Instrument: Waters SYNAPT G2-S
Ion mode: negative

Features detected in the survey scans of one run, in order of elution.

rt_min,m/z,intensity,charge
2.53,175.039,9.5e2,-
2.53,407.096,9.5e2,-
2.53,479.118,5.6e2,-
2.61,429.175,1.2e3,-
2.61,449.108,9.4e2,-
2.61,382.114,9.2e2,-
2.66,427.159,1.1e3,-
2.66,505.132,7.6e2,-
2.66,483.149,5.6e2,-
2.66,327.053,5.2e2,-
2.74,308.116,1.4e3,-
2.74,443.156,6.6e2,-
3.00,195.050,1.5e3,-
3.00,345.117,8.8e2,-
3.00,153.056,5.3e2,-
3.08,164.072,1.1e3,-
3.08,231.123,8.3e2,-
3.08,334.133,7.3e2,-
3.08,279.086,3.8e2,-
3.14,147.046,1.4e3,-
3.14,429.137,1.3e3,-
3.14,205.049,1.1e3,-
3.14,327.017,8.3e2,-
3.14,441.139,4.7e2,-
3.22,347.171,1.2e3,-
3.22,371.133,8.5e2,-
3.22,165.040,7.6e2,-
3.22,315.052,7.3e2,-
3.22,494.165,6.7e2,-
3.22,509.162,4.4e2,-
3.22,235.060,3.8e2,-
3.28,497.208,1.6e3,-
3.28,271.029,1.2e3,-
3.28,496.183,6.4e2,-
3.28,413.140,4.4e2,-
3.28,346.133,4.2e2,-
3.28,261.077,3.7e2,-
3.28,435.128,3.3e2,-
3.36,507.149,1.5e3,-
3.36,555.244,1.4e3,-
3.36,495.184,9.6e2,-
3.36,307.117,9.4e2,-
3.36,215.129,8.6e2,-
3.36,269.101,6.1e2,-
3.36,325.038,5.6e2,-
3.36,281.103,5.3e2,-
3.36,446.185,3.8e2,-
3.36,236.523,3.6e2,-
3.36,473.201,2.8e2,-
3.42,305.101,1.0e3,-
3.42,151.076,7.2e2,-
3.42,185.118,6.9e2,-
3.42,159.103,6.5e2,-
3.42,423.128,5.8e2,-
3.47,233.012,1.6e3,-
3.47,303.089,9.9e2,-
3.47,521.163,6.8e2,-
3.47,313.165,5.2e2,-
3.47,186.929,3.9e2,-
3.47,340.049,3.9e2,-
3.55,251.092,1.1e3,-
3.55,443.153,1.0e3,-
3.55,248.990,9.7e2,-
3.55,287.186,4.2e2,-
3.55,313.127,3.8e2,-
3.55,181.050,3.3e2,-
3.61,217.049,1.4e3,-
3.61,407.065,1.2e3,-
3.61,162.023,7.6e2,-
3.61,223.097,6.9e2,-
3.61,433.206,4.9e2,-
3.61,267.086,3.8e2,-
3.69,405.080,1.5e3,-
3.69,523.178,6.7e2,-
3.69,457.171,4.6e2,-
3.69,103.004,3.3e2,-
3.69,233.081,3.1e2,-
3.75,301.037,1.4e3,-
3.75,203.072,1.1e3,-
3.75,392.182,8.7e2,-
3.75,403.101,7.8e2,-
3.75,419.154,5.9e2,-
3.83,283.118,1.5e3,-
3.83,335.134,1.3e3,-
3.83,451.156,1.3e3,-
3.83,239.129,1.2e3,-
3.83,331.139,9.7e2,-
3.83,445.188,9.1e2,-
3.83,449.020,7.0e2,-
3.83,345.118,6.0e2,-
3.83,114.028,5.3e2,-
3.83,280.117,4.4e2,-
3.83,157.014,4.2e2,-
3.83,285.170,3.8e2,-
3.83,547.144,2.3e2,-
3.89,229.144,1.6e3,-
3.89,197.118,1.3e3,-
3.89,393.211,1.1e3,-
3.89,235.098,1.0e3,-
3.89,549.117,1.0e3,-
3.89,387.165,9.6e2,-
3.89,213.113,6.5e2,-
3.89,515.210,6.4e2,-
3.89,407.133,5.1e2,-
3.89,297.130,5.0e2,-
3.89,247.097,4.6e2,-
3.89,461.200,4.0e2,-
3.89,409.111,3.6e2,-
3.89,489.096,2.7e2,-
3.94,495.109,1.4e3,-
3.94,227.128,1.2e3,-
3.94,499.214,1.2e3,-
3.94,201.113,1.0e3,-
3.94,311.148,7.0e2,-
3.94,292.117,6.1e2,-
3.94,467.151,5.7e2,-
3.94,547.101,5.5e2,-
3.94,316.946,5.4e2,-
3.94,283.115,4.0e2,-
3.94,457.203,3.2e2,-
4.02,389.180,1.0e3,-
4.02,519.148,6.4e2,-
4.02,201.022,5.7e2,-
4.02,519.184,5.6e2,-
4.02,253.142,4.3e2,-
4.02,251.090,4.3e2,-
4.02,117.929,3.9e2,-
4.02,409.057,3.0e2,-
4.02,181.991,2.0e2,-
4.08,153.092,1.4e3,-
4.08,343.084,1.4e3,-
4.08,441.137,1.1e3,-
4.08,261.075,5.2e2,-
4.08,419.094,4.8e2,-
4.08,163.040,4.4e2,-
4.08,539.169,2.2e2,-
4.16,339.864,3.5e2,-
4.22,469.167,1.4e3,-
4.22,395.097,1.1e3,-
4.22,271.026,1.0e3,-
4.22,353.084,7.5e2,-
4.22,249.076,6.7e2,-
4.22,217.086,5.0e2,-
4.22,227.001,3.9e2,-
4.30,539.244,1.2e3,-
4.30,179.071,8.7e2,-
4.30,471.222,4.4e2,-
4.30,232.058,3.8e2,-
4.30,393.115,3.6e2,-
4.30,431.063,2.9e2,-
4.36,431.190,1.3e3,-
4.36,248.960,1.1e3,-
4.36,421.110,1.1e3,-
4.36,273.167,3.7e2,-
4.36,257.138,3.2e2,-
4.41,455.189,1.3e3,-
4.41,146.961,7.8e2,-
4.41,194.905,3.4e2,-
4.49,309.042,1.4e3,-
4.49,411.125,8.8e2,-
4.49,289.165,5.5e2,-
4.49,199.133,4.4e2,-
4.49,320.152,4.1e2,-
4.55,329.102,9.9e2,-
4.63,385.167,1.5e3,-
4.63,227.128,1.5e3,-
4.63,334.131,1.2e3,-
4.63,766.203,1.1e3,-
4.63,285.078,1.1e3,-
4.63,249.113,9.3e2,-
4.63,541.261,8.9e2,-
4.63,285.133,7.8e2,-
4.63,277.164,7.3e2,-
4.63,543.098,6.2e2,-
4.69,493.206,1.1e3,-
4.69,137.097,1.1e3,-
4.69,387.199,1.0e3,-
4.77,341.031,1.1e3,-
4.77,409.056,3.1e2,-
4.77,172.991,1.9e2,-
4.83,201.113,9.3e2,-
4.83,403.195,2.5e2,-
4.83,212.004,2.0e2,-
4.83,297.900,2.0e2,-
4.88,393.238,1.2e3,-
4.88,391.097,7.2e2,-
4.88,384.172,6.4e2,-
4.88,457.166,4.1e2,-
4.88,434.212,3.6e2,-
4.88,483.136,2.8e2,-
4.96,378.917,5.2e2,-
4.96,397.858,4.8e2,-
4.96,207.931,3.4e2,-
5.02,130.966,1.5e3,-
5.02,398.125,1.2e3,-
5.02,101.941,1.0e3,-
5.02,387.202,9.5e2,-
5.02,243.879,5.6e2,-
5.02,399.130,5.1e2,-
5.02,377.182,4.3e2,-
